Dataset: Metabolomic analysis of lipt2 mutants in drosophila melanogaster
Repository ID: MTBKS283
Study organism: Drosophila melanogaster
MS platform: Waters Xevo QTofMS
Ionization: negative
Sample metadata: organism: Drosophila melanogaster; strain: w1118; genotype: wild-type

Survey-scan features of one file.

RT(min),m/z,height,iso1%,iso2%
9.03,87.044,5.1e0,-,-
9.04,565.940,5.1e0,-,-
9.05,157.088,7.7e0,-,-
9.05,224.134,4.1e0,-,-
9.05,274.162,3.0e0,-,-
9.06,155.067,1.1e1,-,-
9.09,299.000,8.1e0,-,-
9.09,129.094,5.1e0,-,-
9.09,174.957,3.0e0,-,-
9.12,111.084,4.1e0,-,-
9.13,157.992,8.1e0,-,-
9.14,142.024,1.5e1,-,-
9.14,289.047,8.1e0,-,-
9.14,174.957,3.0e0,-,-
9.14,189.984,2.0e0,-,-
9.17,201.028,9.1e0,-,-
9.17,105.014,6.1e0,-,-
9.18,60.019,1.0e1,-,-
9.18,299.010,7.1e0,-,-
9.18,558.885,5.1e0,-,-
9.18,70.945,3.0e0,-,-
9.19,128.005,5.1e0,-,-
9.23,218.006,1.2e1,-,-
9.24,158.992,9.6e0,-,-
9.27,217.999,9.1e0,-,-
9.27,121.032,6.1e0,-,-
9.27,87.044,4.1e0,-,-
9.28,96.965,6.1e0,-,-
9.28,61.013,4.1e0,-,-
9.28,70.948,3.0e0,-,-
9.28,111.030,2.0e0,-,-
9.31,116.972,4.1e0,-,-
9.32,129.051,2.0e0,-,-
9.33,220.991,4.1e0,-,-
9.35,299.012,8.1e0,-,-
9.37,102.960,6.1e0,-,-
9.37,284.985,6.1e0,-,-
9.38,121.028,5.1e0,-,-
9.41,201.026,1.1e1,-,-
9.41,60.017,1.0e1,-,-
9.42,116.973,5.1e0,-,-
9.42,204.994,2.0e0,-,-
9.45,91.005,5.1e0,-,-
9.45,103.037,2.0e0,-,-
9.46,174.957,3.0e0,-,-
9.46,104.958,3.0e0,-,-
9.47,92.937,2.0e0,-,-
9.48,507.003,3.0e0,-,-
9.49,173.084,2.0e0,-,-
9.52,618.905,4.1e0,-,-
9.52,175.099,3.0e0,-,-
9.52,111.084,3.0e0,-,-
9.54,727.769,4.1e0,-,-
9.56,187.096,5.1e0,-,-
9.56,101.020,2.0e0,-,-
9.58,300.969,3.0e0,-,-
9.61,240.963,6.1e0,-,-
9.63,87.045,6.1e0,-,-
9.66,155.074,6.1e0,-,-
9.66,61.021,2.0e0,-,-
9.67,111.024,3.0e0,-,-
9.68,223.023,5.1e0,-,-
9.68,70.949,4.1e0,-,-
9.69,505.980,8.1e0,-,-
9.73,128.958,1.0e1,-,-
9.73,99.047,4.1e0,-,-
9.74,201.029,8.1e0,-,-
9.74,157.087,6.7e0,-,-
9.75,125.043,8.1e0,-,-
9.75,174.957,5.1e0,-,-
9.75,314.963,2.0e0,-,-
9.80,59.159,2.0e0,-,-
9.81,60.016,1.0e1,-,-
9.81,102.957,6.1e0,-,-
9.82,87.045,5.1e0,-,-
9.82,105.023,4.1e0,-,-
9.84,96.963,4.1e0,-,-
9.87,70.943,3.0e0,-,-
9.87,159.060,3.0e0,-,-
9.88,157.090,6.1e0,-,-
9.89,60.020,1.1e1,-,-
9.91,173.009,3.0e0,-,-
9.94,143.024,5.1e0,-,-
10.00,182.989,6.1e0,-,-
10.00,125.043,6.0e0,-,-
10.00,121.031,4.1e0,-,-
10.00,72.944,3.0e0,-,-
10.01,157.999,6.1e0,-,-
10.02,102.955,8.1e0,-,-
10.03,99.043,5.1e0,-,-
10.07,218.007,1.2e1,-,-
10.08,87.044,4.8e0,-,-
10.09,188.970,1.1e1,-,-
10.09,102.959,6.1e0,-,-
10.11,89.023,1.2e1,-,-
10.11,60.019,7.0e0,-,-
10.16,192.968,2.0e0,-,-
10.17,527.975,2.0e0,-,-
10.18,120.038,4.1e0,-,-
10.18,125.043,4.1e0,-,-
10.18,157.092,4.1e0,-,-
10.19,219.006,4.1e0,-,-
10.21,318.863,9.1e0,-,-
10.21,179.051,6.1e0,-,-
10.23,128.003,7.2e0,-,-
10.23,203.993,4.1e0,-,-
10.26,299.004,1.1e1,-,-
10.26,121.033,5.1e0,-,-
10.28,96.965,5.1e0,-,-
10.31,89.025,1.0e1,-,-
10.31,87.045,5.1e0,-,-
10.32,105.022,5.1e0,-,-
10.37,230.140,1.3e1,-,-
10.37,61.015,4.1e0,-,-
10.38,171.022,2.0e0,-,-
10.43,218.008,1.1e1,-,-
10.43,222.112,9.1e0,-,-
10.44,170.079,3.0e0,-,-
10.45,102.958,5.1e0,-,-
10.46,128.956,1.4e1,-,-
10.46,96.965,5.1e0,-,-
10.49,155.075,7.1e0,-,-
10.50,272.110,5.7e0,-,-
10.51,101.022,9.0e0,-,-
10.51,60.022,8.1e0,-,-
10.52,121.034,4.1e0,-,-
10.52,59.160,3.0e0,-,-
10.53,157.998,7.1e0,-,-
10.54,188.971,1.3e1,-,-
10.54,70.948,3.0e0,-,-
10.56,89.024,1.0e1,-,-
10.57,192.957,3.0e0,-,-
10.57,170.086,3.0e0,-,-
10.58,218.012,1.2e1,-,-
10.58,89.028,7.1e0,-,-
10.58,103.038,4.1e0,-,-
10.60,299.013,8.1e0,-,-
10.61,240.974,9.6e0,-,-
10.61,244.150,3.0e0,-,-
10.61,186.106,3.0e0,-,-
10.61,61.018,2.0e0,-,-
10.64,60.809,2.0e0,-,-
10.65,155.068,6.1e0,-,-
10.66,91.000,3.1e0,-,-
10.67,209.003,4.1e0,-,-
10.70,143.023,7.8e0,-,-
10.71,218.008,1.1e1,-,-
10.71,240.966,6.4e0,-,-
10.71,169.054,4.1e0,-,-
10.72,155.068,6.1e0,-,-
10.72,70.948,4.1e0,-,-
10.72,87.048,3.0e0,-,-
10.72,72.945,3.0e0,-,-
10.73,60.017,1.0e1,-,-
10.73,135.048,3.0e0,-,-
10.73,61.022,3.0e0,-,-
10.74,89.020,8.1e0,-,-
10.74,618.919,2.0e0,-,-
10.77,242.962,4.1e0,-,-
10.77,59.888,2.0e0,-,-
10.81,96.964,6.1e0,-,-
10.82,102.958,6.1e0,-,-
10.82,128.008,4.1e0,-,-
10.82,121.028,3.5e0,-,-
10.82,73.025,2.0e0,-,-
10.84,91.004,4.1e0,-,-
10.86,128.957,1.5e1,-,-
10.88,70.944,4.1e0,-,-
10.89,208.998,4.1e0,-,-
10.89,87.007,3.0e0,-,-
10.91,91.000,6.1e0,-,-
10.92,89.023,9.1e0,-,-
10.94,128.003,6.7e0,-,-
10.94,125.044,5.1e0,-,-
10.95,91.004,8.1e0,-,-
10.96,299.004,6.1e0,-,-
10.99,96.959,5.1e0,-,-
11.01,155.070,8.1e0,-,-
11.02,188.971,1.0e1,-,-
11.02,60.016,9.1e0,-,-
11.06,102.957,6.1e0,-,-
11.07,89.024,6.9e0,-,-
11.07,154.999,4.8e0,-,-
11.08,105.019,6.1e0,-,-
11.10,128.954,1.1e1,-,-
11.15,218.011,1.1e1,-,-
11.16,433.162,1.5e1,-,-
11.16,201.024,6.1e0,-,-
11.16,128.006,5.2e0,-,-
11.16,111.078,5.1e0,-,-
11.16,171.105,3.0e0,-,-
11.16,135.046,2.0e0,-,-
11.17,341.122,1.5e1,-,-
11.17,60.017,1.0e1,-,-
11.17,342.120,9.1e0,-,-
11.17,188.965,6.7e0,-,-
11.17,471.133,3.0e0,-,-
11.19,157.083,8.1e0,-,-
11.19,116.970,6.1e0,-,-
11.19,118.968,4.1e0,-,-
